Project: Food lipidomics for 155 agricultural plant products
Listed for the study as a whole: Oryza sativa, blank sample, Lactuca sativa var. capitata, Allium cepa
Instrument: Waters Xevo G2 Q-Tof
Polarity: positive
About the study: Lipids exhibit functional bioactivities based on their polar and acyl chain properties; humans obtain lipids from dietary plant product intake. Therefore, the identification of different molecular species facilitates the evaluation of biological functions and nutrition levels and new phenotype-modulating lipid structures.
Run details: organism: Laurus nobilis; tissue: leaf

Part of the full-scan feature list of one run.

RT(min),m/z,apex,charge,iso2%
1.85,452.315,6.7e2,-,-
1.85,500.329,5.6e2,1,-
1.85,147.121,3.9e2,-,-
1.86,433.309,1.3e3,-,-
1.86,750.500,5.4e2,-,-
1.86,750.490,5.1e2,-,-
1.86,751.481,3.8e2,-,-
1.87,434.314,7.9e2,-,-
1.87,497.334,7.1e2,-,-
1.88,601.422,1.0e3,-,-
1.88,452.327,1.0e3,-,-
1.88,343.257,7.8e2,-,-
1.88,249.148,6.6e2,-,-
1.88,365.243,6.5e2,-,-
1.88,491.311,4.5e2,-,-
1.88,407.272,3.9e2,-,-
1.89,199.170,6.4e2,-,-
1.89,614.231,2.2e3,-,-
1.89,169.130,3.8e2,-,-
1.89,451.318,1.7e3,-,-
1.89,234.151,5.8e2,-,-
1.89,616.417,5.0e2,-,-
1.89,468.336,4.7e2,-,-
1.90,200.148,1.2e3,-,-
1.90,461.332,6.8e2,-,-
1.90,543.382,5.0e2,-,-
1.90,190.960,4.4e2,-,-
1.90,205.193,4.3e2,-,-
1.90,235.165,1.2e3,-,-
1.90,157.100,9.7e2,-,-
1.90,188.957,8.9e2,-,-
1.90,420.304,8.4e2,-,-
1.90,486.359,5.6e2,-,-
1.90,133.102,5.1e2,-,-
1.91,189.162,1.9e3,-,-
1.91,601.412,8.5e2,-,-
1.91,147.116,7.6e2,-,-
1.91,615.410,4.8e2,-,-
1.91,542.386,4.3e2,-,-
1.91,602.423,4.2e2,-,-
1.91,233.153,2.0e3,-,-
1.91,215.141,1.4e3,-,-
1.91,383.255,1.0e3,-,-
1.91,159.113,1.0e3,-,-
1.91,355.280,5.1e2,-,-
1.92,143.085,7.4e2,-,-
1.92,391.279,4.0e2,-,-
1.92,500.331,1.5e3,-,-
1.92,461.335,1.1e3,1,-
1.93,261.220,1.8e3,1,-
1.93,237.172,8.5e2,-,-
1.93,453.323,7.1e2,-,-
1.93,486.343,6.4e2,-,-
1.93,349.278,4.7e2,-,-
1.93,485.326,4.6e2,-,-
1.93,243.211,8.8e2,-,-
1.93,190.953,8.0e2,-,-
1.93,145.100,4.9e2,-,-
1.94,335.259,1.3e3,-,-
1.94,367.262,1.1e3,-,-
1.94,420.310,6.5e2,-,-
1.94,454.285,5.2e2,-,-
1.94,151.110,4.2e2,-,-
1.94,454.295,7.7e2,-,-
1.94,750.492,7.4e2,1,-
1.94,151.116,4.7e2,-,-
1.94,173.131,6.8e2,-,-
1.94,522.359,6.7e2,-,-
1.95,354.270,1.4e3,-,-
1.95,237.187,7.4e2,-,-
1.95,171.109,5.9e2,-,-
1.95,234.158,4.9e2,-,-
1.95,163.147,4.7e2,-,-
1.95,469.327,1.2e3,-,-
1.95,618.437,5.0e2,-,-
1.96,394.272,4.7e2,-,-
1.96,750.471,4.4e2,-,-
1.96,502.354,4.0e2,-,-
1.96,204.182,8.4e2,-,-
1.96,190.956,8.1e2,-,-
1.96,149.024,5.8e2,-,-
1.96,121.101,5.1e2,-,-
1.96,528.391,4.6e2,-,-
1.97,453.330,8.5e2,-,-
1.97,486.352,7.8e2,-,-
1.97,197.130,6.9e2,-,-
1.97,461.335,5.9e2,-,-
1.97,159.117,5.7e2,-,-
1.97,147.118,4.5e2,-,-
1.97,145.103,4.4e2,-,-
1.97,733.467,4.4e2,-,-
1.97,450.318,3.7e2,-,-
1.97,274.158,7.6e2,-,-
1.97,394.285,4.6e2,-,-
1.98,393.275,1.5e3,-,-
1.98,187.147,1.2e3,-,-
1.98,435.327,6.8e2,-,-
1.98,431.297,4.4e2,-,-
1.98,376.262,6.3e2,-,-
1.98,253.182,3.8e2,-,-
1.98,601.421,1.2e3,-,-
1.98,370.293,9.4e2,-,-
1.98,467.300,8.1e2,-,-
1.98,279.153,4.2e2,-,-
1.98,171.117,3.9e2,-,-
1.99,235.169,8.5e2,-,-
1.99,149.930,8.5e2,-,-
1.99,151.107,5.4e2,-,-
1.99,335.261,4.8e2,-,-
1.99,514.390,4.6e2,-,-
1.99,448.285,3.9e2,-,-
1.99,375.266,2.1e3,-,-
1.99,221.190,8.8e2,-,-
1.99,125.098,4.9e2,-,-
2.00,449.300,8.2e2,-,-
2.00,242.246,4.4e2,-,-
2.00,500.356,4.2e2,-,-
2.00,161.132,7.5e2,-,-
2.00,301.216,4.0e2,-,-
2.01,231.136,8.1e2,-,-
2.01,602.426,7.2e2,-,-
2.01,185.129,4.8e2,-,-
2.01,375.260,2.3e3,-,-
2.01,451.319,1.3e3,-,-
2.01,452.320,6.5e2,-,-
2.01,434.318,4.9e2,-,-
2.01,484.343,4.2e2,-,-
2.01,121.100,3.9e2,-,-
2.02,163.150,7.6e2,-,-
2.02,111.115,3.9e2,-,-
2.02,633.408,3.8e2,-,-
2.02,157.099,7.9e2,-,-
2.02,171.113,5.9e2,-,-
2.02,143.082,5.0e2,-,-
2.03,201.163,1.7e3,-,-
2.03,601.410,9.9e2,-,-
2.03,385.274,5.3e2,-,-
2.04,618.425,2.1e3,-,-
2.04,619.431,1.7e3,-,-
2.04,766.482,9.2e2,-,-
2.04,522.353,7.0e2,-,-
2.04,553.311,4.2e2,-,-
2.04,365.249,4.1e2,-,-
2.05,602.441,5.6e2,-,-
2.05,123.117,3.9e2,-,-
2.06,231.138,8.9e2,-,-
2.06,404.283,6.2e2,-,-
2.06,469.318,4.6e2,-,-
2.06,221.186,4.2e2,-,-
2.06,502.356,7.3e2,-,-
2.06,218.164,7.0e2,-,-
2.06,301.220,3.8e2,-,-
2.07,403.283,1.3e3,-,-
2.07,205.199,4.4e2,-,-
2.07,367.261,1.7e3,-,-
2.07,762.447,1.5e3,1,-
2.07,453.336,1.2e3,-,-
2.07,147.116,6.6e2,-,-
2.08,618.416,1.5e3,-,-
2.08,324.291,5.5e2,-,-
2.08,468.347,4.4e2,-,-
2.08,512.400,4.3e2,-,-
2.08,454.345,4.1e2,-,-
2.08,181.120,3.9e2,-,-
2.08,383.261,4.4e2,-,-
2.09,427.283,1.8e3,1,-
2.09,190.957,8.3e2,-,-
2.09,385.267,6.1e2,-,-
2.09,237.186,6.9e2,-,-
2.09,467.306,5.9e2,-,-
2.09,353.244,9.5e2,-,-
2.09,602.431,6.6e2,-,-
2.09,583.406,5.5e2,-,-
2.09,485.338,5.3e2,-,-
2.09,242.247,4.9e2,-,-
2.09,488.367,4.7e2,-,-
2.09,324.284,4.5e2,-,-
2.09,111.093,3.8e2,-,-
2.10,427.293,2.0e3,-,-
2.10,285.222,8.4e2,-,-
2.10,484.374,4.6e2,-,-
2.10,399.242,4.3e2,-,-
2.10,259.203,3.8e2,-,-
2.10,255.228,4.5e2,-,-
2.10,375.257,4.2e2,-,-
2.11,151.113,4.8e2,-,-
2.11,600.420,8.2e2,-,-
2.11,189.165,6.9e2,-,-
2.11,496.342,5.2e2,-,-
2.11,179.067,3.9e2,-,-
2.12,485.378,5.6e2,-,-
2.12,171.144,5.9e2,-,-
2.13,431.293,4.2e2,-,-
2.13,433.310,2.4e3,1,-
2.13,143.086,5.7e2,-,-
2.13,133.099,4.5e2,-,-
2.13,633.412,4.3e2,-,-
2.13,218.169,4.2e2,-,-
2.14,237.177,7.5e2,-,-
2.14,157.092,6.0e2,-,-
